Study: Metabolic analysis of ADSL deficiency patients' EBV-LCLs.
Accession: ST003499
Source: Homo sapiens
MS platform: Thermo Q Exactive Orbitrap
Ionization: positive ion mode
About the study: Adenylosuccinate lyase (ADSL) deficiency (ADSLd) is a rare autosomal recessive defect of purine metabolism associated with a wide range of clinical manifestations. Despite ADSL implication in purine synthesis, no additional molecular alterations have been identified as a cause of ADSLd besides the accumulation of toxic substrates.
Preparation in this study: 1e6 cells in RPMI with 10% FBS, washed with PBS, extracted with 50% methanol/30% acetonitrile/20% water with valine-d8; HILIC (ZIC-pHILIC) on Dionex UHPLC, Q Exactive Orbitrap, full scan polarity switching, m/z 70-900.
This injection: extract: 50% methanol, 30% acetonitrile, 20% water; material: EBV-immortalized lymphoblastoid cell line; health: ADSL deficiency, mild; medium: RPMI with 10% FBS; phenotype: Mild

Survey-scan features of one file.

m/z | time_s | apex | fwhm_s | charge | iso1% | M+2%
380.900 | 1134 | 1.1e5 | 41 | - | - | -
402.882 | 1134 | 9.1e4 | 42 | - | - | -
296.918 | 1135 | 1.8e5 | 42 | - | - | -
98.984 | 1136 | 3.9e5 | 8 | - | - | -
139.050 | 1138 | 9.4e4 | 13 | - | - | -
709.791 | 1140 | 1.2e5 | 92 | - | - | -
252.928 | 1141 | 1.1e5 | 64 | - | - | -
526.883 | 1141 | 9.3e4 | 46 | - | - | -
180.044 | 1144 | 9.5e5 | 177 | - | - | -
98.984 | 1144 | 4.0e5 | 9 | - | - | -
828.423 | 1144 | 1.1e5 | 42 | - | - | -
139.050 | 1145 | 1.0e5 | 14 | - | - | -
414.850 | 1146 | 8.8e4 | 79 | - | - | -
98.984 | 1149 | 3.4e5 | 4 | - | - | -
203.956 | 1159 | 2.4e5 | 170 | - | - | -
179.010 | 1160 | 9.6e4 | 139 | - | - | -
710.078 | 1166 | 1.5e5 | 18 | - | - | -
252.144 | 1168 | 2.2e5 | 148 | - | - | -
139.050 | 1169 | 1.1e5 | 23 | - | - | -
828.423 | 1169 | 1.0e5 | 23 | - | - | -
98.984 | 1171 | 4.6e5 | 22 | - | - | -
162.929 | 1172 | 2.1e5 | 159 | - | - | -
828.090 | 1175 | 1.1e5 | 27 | - | - | -
123.040 | 1177 | 7.0e5 | 168 | - | - | -
98.984 | 1177 | 4.2e5 | 6 | - | - | -
139.050 | 1177 | 1.0e5 | 15 | - | - | -
125.038 | 1178 | 1.0e5 | 166 | - | - | -
146.165 | 1180 | 1.5e5 | 135 | - | - | -
164.067 | 1181 | 6.8e5 | 173 | - | - | -
102.074 | 1181 | 1.2e5 | 122 | - | - | -
236.113 | 1182 | 1.7e5 | 221 | - | - | -
212.064 | 1182 | 9.0e4 | 71 | - | - | -
827.920 | 1184 | 8.7e4 | 17 | - | - | -
254.994 | 1184 | 8.5e4 | 290 | - | - | -
226.937 | 1185 | 1.2e5 | 279 | - | - | -
343.145 | 1185 | 9.2e4 | 24 | - | - | -
124.041 | 1185 | 9.2e4 | 145 | - | - | -
710.363 | 1190 | 8.6e4 | 19 | - | - | -
142.948 | 1194 | 1.7e5 | 126 | - | - | -
348.029 | 1194 | 1.6e5 | 237 | - | - | -
190.127 | 1199 | 1.2e5 | 134 | - | - | -
828.255 | 1199 | 9.6e4 | 47 | - | - | -
166.065 | 1203 | 1.2e5 | 184 | - | - | -
97.991 | 1204 | 1.0e6 | 170 | - | - | -
98.984 | 1204 | 4.1e5 | 51 | - | - | -
140.021 | 1204 | 1.9e5 | 153 | - | - | -
288.225 | 1205 | 3.4e5 | 204 | - | - | -
318.264 | 1205 | 1.3e5 | 117 | - | - | -
139.050 | 1205 | 1.1e5 | 27 | - | - | -
112.120 | 1205 | 1.1e5 | 236 | - | - | -
136.950 | 1208 | 1.9e5 | 168 | - | - | -
143.011 | 1210 | 9.3e4 | 158 | - | - | -
212.063 | 1213 | 1.1e5 | 14 | - | - | -
140.068 | 1215 | 8.3e4 | 101 | - | - | -
212.085 | 1219 | 2.2e5 | 130 | - | - | -
300.194 | 1219 | 1.1e5 | 32 | - | - | -
141.051 | 1222 | 2.2e5 | 160 | - | - | -
242.914 | 1222 | 1.0e5 | 263 | - | - | -
139.050 | 1222 | 1.0e5 | 15 | - | - | -
215.164 | 1223 | 9.6e4 | 218 | - | - | -
236.073 | 1226 | 2.7e5 | 70 | - | - | -
235.080 | 1228 | 4.4e5 | 69 | - | - | -
709.791 | 1228 | 1.0e5 | 26 | - | - | -
228.084 | 1229 | 1.0e5 | 63 | - | - | -
167.013 | 1229 | 8.7e4 | 153 | - | - | -
445.165 | 1231 | 2.1e5 | 54 | - | - | -
140.972 | 1231 | 1.3e5 | 167 | - | - | -
116.002 | 1231 | 1.1e5 | 142 | - | - | -
216.066 | 1232 | 5.2e5 | 79 | - | - | -
215.094 | 1232 | 1.2e5 | 184 | - | - | -
180.964 | 1232 | 8.7e4 | 110 | - | - | -
212.062 | 1233 | 1.1e5 | 15 | - | - | -
143.040 | 1237 | 4.4e5 | 156 | - | - | -
157.029 | 1237 | 2.5e5 | 163 | - | - | -
119.040 | 1237 | 1.6e5 | 123 | - | - | -
165.068 | 1237 | 1.0e5 | 152 | - | - | -
212.081 | 1237 | 8.4e4 | 66 | - | - | -
193.095 | 1242 | 4.1e5 | 34 | - | - | -
275.104 | 1245 | 1.5e5 | 66 | - | - | -
315.158 | 1245 | 1.1e5 | 43 | - | - | -
152.128 | 1246 | 9.6e4 | 212 | - | - | -
212.065 | 1249 | 1.1e5 | 26 | - | - | -
200.173 | 1256 | 4.2e5 | 273 | - | - | -
212.106 | 1256 | 2.8e5 | 128 | - | - | -
213.094 | 1256 | 2.1e5 | 202 | - | - | -
182.024 | 1256 | 1.5e5 | 94 | - | - | -
162.984 | 1256 | 1.5e5 | 177 | - | - | -
196.080 | 1256 | 1.5e5 | 165 | - | - | -
134.081 | 1256 | 1.3e5 | 193 | - | - | -
344.035 | 1258 | 5.0e5 | 262 | - | - | -
212.086 | 1258 | 2.2e5 | 65 | - | - | -
346.032 | 1259 | 5.2e5 | 235 | - | - | -
214.099 | 1259 | 2.3e5 | 211 | - | - | -
401.248 | 1259 | 8.4e4 | 60 | - | - | -
212.106 | 1261 | 2.2e5 | 70 | - | - | -
212.128 | 1261 | 1.7e5 | 61 | - | - | -
139.050 | 1261 | 1.3e5 | 29 | - | - | -
212.085 | 1264 | 2.6e5 | 88 | - | - | -
249.149 | 1265 | 1.1e5 | 33 | - | - | -
143.107 | 1265 | 9.5e4 | 227 | - | - | -
151.112 | 1265 | 8.9e4 | 121 | - | - | -
269.175 | 1265 | 8.8e4 | 105 | - | - | -
399.251 | 1265 | 8.7e4 | 9 | - | - | -
225.148 | 1266 | 1.2e5 | 101 | - | - | -
570.457 | 1266 | 1.1e5 | 13 | - | - | -
212.109 | 1266 | 8.9e4 | 190 | - | - | -
468.390 | 1268 | 2.1e5 | 14 | - | - | -
526.432 | 1268 | 1.9e5 | 14 | 1 | 34 | -
251.164 | 1268 | 1.8e5 | 39 | - | - | -
512.416 | 1268 | 1.1e5 | 17 | - | - | -
406.222 | 1268 | 1.1e5 | 25 | - | - | -
540.447 | 1269 | 1.1e5 | 11 | - | - | -
282.170 | 1269 | 9.7e4 | 70 | - | - | -
482.405 | 1270 | 3.5e5 | 14 | 1 | 28 | -
212.063 | 1270 | 1.3e5 | 42 | - | - | -
340.212 | 1270 | 8.8e4 | 22 | - | - | -
197.117 | 1272 | 2.5e5 | 57 | - | - | -
424.363 | 1272 | 2.4e5 | 15 | - | - | -
313.191 | 1272 | 1.1e5 | 18 | - | - | -
237.148 | 1272 | 1.1e5 | 48 | - | - | -
152.107 | 1272 | 8.3e4 | 64 | - | - | -
438.379 | 1273 | 4.5e5 | 15 | 1 | 33 | -
212.087 | 1273 | 1.9e5 | 38 | - | - | -
316.188 | 1273 | 1.8e5 | 20 | - | - | -
252.159 | 1273 | 1.0e5 | 47 | - | - | -
265.143 | 1273 | 8.8e4 | 64 | - | - | -
267.172 | 1273 | 8.3e4 | 17 | - | - | -
380.337 | 1274 | 2.1e5 | 14 | - | - | -
496.421 | 1274 | 2.0e5 | 15 | - | - | -
267.159 | 1274 | 1.3e5 | 45 | - | - | -
207.138 | 1274 | 1.0e5 | 46 | - | - | -
394.353 | 1275 | 5.1e5 | 14 | 1 | 23 | -
452.395 | 1275 | 3.5e5 | 15 | 1 | 25 | -
251.176 | 1275 | 1.9e5 | 48 | - | - | -
286.201 | 1275 | 1.3e5 | 48 | - | - | -
710.078 | 1275 | 1.3e5 | 15 | - | - | -
223.133 | 1275 | 1.2e5 | 41 | - | - | -
338.196 | 1275 | 9.8e4 | 13 | - | - | -
209.154 | 1275 | 9.5e4 | 80 | - | - | -
293.175 | 1275 | 9.4e4 | 70 | - | - | -
238.144 | 1275 | 9.4e4 | 87 | - | - | -
300.181 | 1275 | 8.9e4 | 60 | - | - | -
193.123 | 1275 | 8.7e4 | 39 | - | - | -
201.160 | 1275 | 8.4e4 | 164 | - | - | -
220.133 | 1275 | 8.4e4 | 17 | - | - | -
98.984 | 1277 | 5.1e5 | 36 | - | - | -
408.368 | 1277 | 3.2e5 | 14 | 1 | 29 | -
288.253 | 1277 | 2.6e5 | 14 | - | - | -
212.104 | 1277 | 1.9e5 | 203 | - | - | -
336.311 | 1277 | 1.7e5 | 14 | - | - | -
237.196 | 1277 | 1.7e5 | 42 | - | - | -
139.050 | 1277 | 1.4e5 | 43 | - | - | -
224.164 | 1277 | 1.2e5 | 36 | - | - | -
284.186 | 1277 | 1.1e5 | 43 | - | - | -
230.248 | 1277 | 1.0e5 | 13 | - | - | -
330.218 | 1277 | 8.9e4 | 20 | - | - | -
195.138 | 1277 | 8.6e4 | 56 | - | - | -
253.143 | 1277 | 8.6e4 | 55 | - | - | -
126.091 | 1277 | 8.5e4 | 100 | - | - | -
185.117 | 1277 | 8.5e4 | 279 | - | - | -
271.166 | 1277 | 8.4e4 | 24 | - | - | -
226.180 | 1277 | 8.4e4 | 62 | - | - | -
254.175 | 1278 | 9.1e4 | 46 | - | - | -
123.081 | 1278 | 8.4e4 | 33 | - | - | -
350.327 | 1279 | 3.8e5 | 14 | 1 | 21 | -
235.169 | 1279 | 1.3e5 | 46 | - | - | -
364.342 | 1280 | 2.4e5 | 17 | - | - | -
233.154 | 1280 | 1.0e5 | 37 | - | - | -
710.222 | 1280 | 9.1e4 | 8 | - | - | -
268.191 | 1280 | 8.8e4 | 57 | - | - | -
316.285 | 1280 | 8.6e4 | 15 | - | - | -
124.076 | 1280 | 8.6e4 | 220 | - | - | -
240.159 | 1282 | 9.5e4 | 78 | - | - | -
208.170 | 1283 | 1.4e5 | 24 | - | - | -
130.967 | 1284 | 1.2e5 | 68 | - | - | -
306.300 | 1284 | 1.2e5 | 17 | - | - | -
290.186 | 1284 | 1.0e5 | 18 | - | - | -
164.136 | 1284 | 9.0e4 | 236 | - | - | -
178.107 | 1284 | 8.7e4 | 123 | - | - | -
279.159 | 1286 | 9.0e5 | 34 | - | - | -
181.122 | 1286 | 1.6e5 | 54 | - | - | -
301.141 | 1286 | 1.3e5 | 22 | - | - | -
99.067 | 1286 | 9.9e4 | 65 | - | - | -
310.201 | 1286 | 9.7e4 | 37 | - | - | -
154.123 | 1286 | 8.6e4 | 29 | - | - | -
149.023 | 1287 | 5.6e5 | 100 | - | - | -
200.201 | 1287 | 1.6e5 | 29 | - | - | -
205.086 | 1288 | 1.3e5 | 18 | - | - | -
238.180 | 1288 | 9.4e4 | 62 | - | - | -
239.164 | 1288 | 8.6e4 | 102 | - | - | -
190.050 | 1289 | 1.6e5 | 74 | - | - | -
145.134 | 1289 | 8.7e4 | 111 | - | - | -
391.284 | 1292 | 3.6e5 | 36 | - | - | -
247.180 | 1294 | 1.0e5 | 15 | - | - | -
154.044 | 1294 | 8.4e4 | 135 | - | - | -
98.984 | 1296 | 4.7e5 | 24 | - | - | -
202.180 | 1296 | 3.6e5 | 100 | - | - | -
220.170 | 1296 | 2.0e5 | 20 | - | - | -
375.138 | 1296 | 1.0e5 | 23 | - | - | -
85.051 | 1297 | 1.3e5 | 92 | - | - | -
392.288 | 1297 | 9.4e4 | 51 | - | - | -
139.123 | 1297 | 9.4e4 | 42 | - | - | -
272.186 | 1301 | 1.0e5 | 137 | - | - | -
250.988 | 1302 | 2.4e5 | 36 | - | - | -
181.170 | 1309 | 2.1e5 | 24 | - | - | -
189.997 | 1309 | 8.6e4 | 164 | - | - | -
288.290 | 1311 | 1.2e5 | 27 | - | - | -
167.082 | 1312 | 1.3e5 | 73 | - | - | -
151.033 | 1323 | 7.9e5 | 37 | - | - | -
98.984 | 1324 | 3.7e5 | 5 | - | - | -
139.050 | 1324 | 1.2e5 | 11 | - | - | -
680.480 | 1325 | 9.7e4 | 69 | - | - | -
212.063 | 1326 | 8.9e4 | 22 | - | - | -
98.984 | 1328 | 4.0e5 | 9 | - | - | -
374.858 | 1333 | 1.3e5 | 185 | - | - | -
292.908 | 1333 | 8.4e4 | 168 | - | - | -
139.050 | 1337 | 1.3e5 | 9 | - | - | -
139.050 | 1358 | 1.3e5 | 24 | - | - | -
98.984 | 1360 | 4.2e5 | 5 | - | - | -
98.984 | 1370 | 3.4e5 | 10 | - | - | -
139.050 | 1383 | 1.2e5 | 15 | - | - | -
315.301 | 1385 | 8.5e4 | 43 | - | - | -
98.984 | 1390 | 3.6e5 | 5 | - | - | -
212.085 | 1391 | 1.2e5 | 51 | - | - | -
139.050 | 1391 | 1.1e5 | 12 | - | - | -
214.253 | 1398 | 1.0e5 | 69 | - | - | -
98.984 | 1403 | 3.3e5 | 5 | - | - | -
168.069 | 1403 | 1.2e5 | 71 | - | - | -
139.050 | 1409 | 1.0e5 | 11 | - | - | -
139.050 | 1417 | 1.2e5 | 10 | - | - | -
332.331 | 1418 | 1.1e5 | 39 | - | - | -
305.303 | 1422 | 5.0e5 | 36 | - | - | -
139.050 | 1426 | 1.3e5 | 42 | - | - | -
98.984 | 1428 | 3.7e5 | 25 | - | - | -
212.086 | 1432 | 1.1e5 | 79 | - | - | -
98.984 | 1437 | 3.2e5 | 10 | - | - | -
122.547 | 1441 | 1.0e5 | 14 | - | - | -
139.050 | 1464 | 1.2e5 | 19 | - | - | -
88.076 | 1472 | 1.1e6 | 238 | - | - | -
98.984 | 1472 | 3.2e5 | 39 | - | - | -
167.082 | 1474 | 1.5e5 | 154 | - | - | -
365.207 | 1474 | 9.5e4 | 24 | - | - | -
